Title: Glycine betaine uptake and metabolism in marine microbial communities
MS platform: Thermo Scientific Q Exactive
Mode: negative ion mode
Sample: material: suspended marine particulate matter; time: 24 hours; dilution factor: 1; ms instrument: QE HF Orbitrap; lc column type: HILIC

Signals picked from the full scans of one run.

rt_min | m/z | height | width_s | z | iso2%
0.29 | 82.0286 | 8.0e5 | 5 | - | -
0.29 | 120.0556 | 6.4e5 | 6 | - | -
0.39 | 62.9961 | 7.4e6 | 108 | - | -
0.40 | 60.9918 | 6.5e8 | 108 | - | -
0.40 | 156.0116 | 7.9e6 | 250 | - | -
0.42 | 94.9794 | 6.6e5 | 60 | - | -
0.47 | 61.9871 | 2.5e6 | 14 | - | -
0.49 | 60.9828 | 1.4e6 | 5 | - | -
0.52 | 60.9957 | 6.4e6 | 38 | - | -
0.53 | 61.0005 | 1.3e6 | 25 | - | -
0.64 | 60.9828 | 1.5e6 | 8 | - | -
0.64 | 60.8696 | 7.0e5 | 9 | - | -
0.71 | 60.9831 | 1.5e6 | 5 | - | -
0.75 | 60.9879 | 6.6e6 | 29 | - | -
0.77 | 61.9871 | 2.5e6 | 14 | - | -
0.88 | 166.0535 | 8.5e5 | 59 | - | -
0.91 | 61.0019 | 6.5e5 | 3 | - | -
0.93 | 60.9834 | 1.2e6 | 5 | - | -
0.93 | 107.0352 | 1.1e6 | 8 | - | -
0.94 | 61.9952 | 9.8e6 | 108 | - | -
0.96 | 60.9996 | 8.4e5 | 5 | - | -
0.98 | 60.8696 | 6.2e5 | 9 | - | -
1.01 | 60.9829 | 1.5e6 | 7 | - | -
1.05 | 60.9836 | 1.0e6 | 6 | - | -
1.05 | 60.8695 | 6.6e5 | 6 | - | -
1.09 | 61.9871 | 2.3e6 | 13 | - | -
1.10 | 61.0006 | 1.4e6 | 28 | - | -
1.13 | 60.8695 | 7.7e5 | 4 | - | -
1.18 | 106.0399 | 5.9e6 | 4 | - | -
1.20 | 60.9879 | 6.4e6 | 14 | - | -
1.24 | 106.0399 | 8.3e6 | 3 | - | -
1.24 | 107.0352 | 2.1e6 | 4 | - | -
1.24 | 83.0239 | 1.4e6 | 9 | - | -
1.24 | 132.0557 | 1.2e6 | 4 | - | -
1.24 | 109.0396 | 1.1e6 | 4 | - | -
1.24 | 145.0510 | 9.4e5 | 7 | - | -
1.24 | 82.0398 | 8.4e5 | 8 | - | -
1.24 | 91.0290 | 8.1e5 | 4 | - | -
1.24 | 92.0242 | 7.1e5 | 10 | - | -
1.28 | 61.0005 | 1.4e6 | 17 | - | -
1.32 | 60.9827 | 7.5e5 | 4 | - | -
1.37 | 60.9958 | 6.4e6 | 13 | - | -
1.37 | 60.9829 | 1.3e6 | 18 | - | -
1.40 | 106.0399 | 8.8e6 | 5 | 1 | -
1.40 | 83.0239 | 2.6e6 | 4 | - | -
1.40 | 107.0352 | 2.5e6 | 5 | - | -
1.40 | 109.0396 | 1.7e6 | 6 | - | -
1.40 | 145.0511 | 1.3e6 | 11 | - | -
1.40 | 91.0290 | 1.2e6 | 6 | - | -
1.40 | 132.0557 | 1.1e6 | 8 | - | -
1.40 | 82.0399 | 1.1e6 | 6 | - | -
1.40 | 65.0133 | 1.0e6 | 10 | - | -
1.40 | 92.0242 | 6.7e5 | 8 | - | -
1.40 | 68.0130 | 6.2e5 | 8 | - | -
1.42 | 60.9878 | 6.4e6 | 16 | - | -
1.45 | 61.9871 | 2.5e6 | 36 | - | -
1.45 | 60.9818 | 8.1e5 | 8 | - | -
1.46 | 61.0006 | 1.4e6 | 23 | - | -
1.61 | 61.0010 | 1.1e6 | 5 | - | -
1.65 | 60.9832 | 1.3e6 | 13 | - | -
1.72 | 60.9829 | 1.2e6 | 8 | - | -
1.89 | 61.9871 | 2.2e6 | 10 | - | -
1.94 | 61.9953 | 9.2e6 | 4 | - | -
1.94 | 162.9816 | 8.6e5 | 7 | - | -
1.95 | 106.0399 | 7.7e6 | 4 | - | -
1.95 | 107.0352 | 2.0e6 | 4 | - | -
1.95 | 132.0557 | 1.4e6 | 4 | - | -
1.95 | 109.0397 | 8.2e5 | 5 | - | -
1.95 | 91.0290 | 7.8e5 | 5 | - | -
1.95 | 120.0556 | 6.6e5 | 6 | - | -
1.95 | 130.0401 | 6.3e5 | 9 | - | -
1.98 | 293.1761 | 8.4e5 | 10 | 1 | -
1.98 | 60.8696 | 7.7e5 | 7 | - | -
2.00 | 60.9829 | 1.4e6 | 15 | - | -
2.00 | 199.1699 | 8.8e5 | 8 | - | -
2.03 | 60.9918 | 6.6e8 | 110 | - | -
2.03 | 212.0747 | 1.2e8 | 13 | 1 | 4
2.11 | 60.9878 | 6.8e6 | 18 | - | -
2.11 | 60.9829 | 1.3e6 | 9 | - | -
2.13 | 171.1383 | 2.0e6 | 11 | 1 | -
2.14 | 62.9961 | 7.4e6 | 110 | - | -
2.14 | 173.1176 | 1.2e6 | 6 | 1 | -
2.19 | 157.1226 | 5.8e6 | 8 | 1 | -
2.22 | 106.0399 | 6.3e6 | 7 | - | -
2.22 | 107.0352 | 1.5e6 | 7 | - | -
2.22 | 132.0557 | 8.2e5 | 7 | - | -
2.28 | 61.0005 | 1.3e6 | 27 | - | -
2.30 | 143.1068 | 4.2e6 | 7 | 1 | -
2.31 | 60.9834 | 1.3e6 | 12 | - | -
2.33 | 61.0007 | 1.1e6 | 4 | - | -
2.36 | 106.0399 | 2.2e6 | 6 | - | -
2.47 | 129.0911 | 1.9e6 | 6 | 1 | -
2.56 | 60.9879 | 6.0e6 | 19 | - | -
2.58 | 139.0061 | 1.8e6 | 8 | - | -
2.59 | 107.0352 | 1.6e6 | 8 | - | -
2.64 | 61.0004 | 1.4e6 | 24 | - | -
2.67 | 106.0399 | 5.8e6 | 20 | - | -
2.67 | 60.9831 | 1.3e6 | 22 | - | -
2.68 | 91.0209 | 2.1e7 | 5 | 1 | 3
2.68 | 115.0754 | 8.9e6 | 5 | 1 | -
